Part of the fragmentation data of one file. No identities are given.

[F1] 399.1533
347.1491 (100), 348.1526 (20), 349.1533 (4)
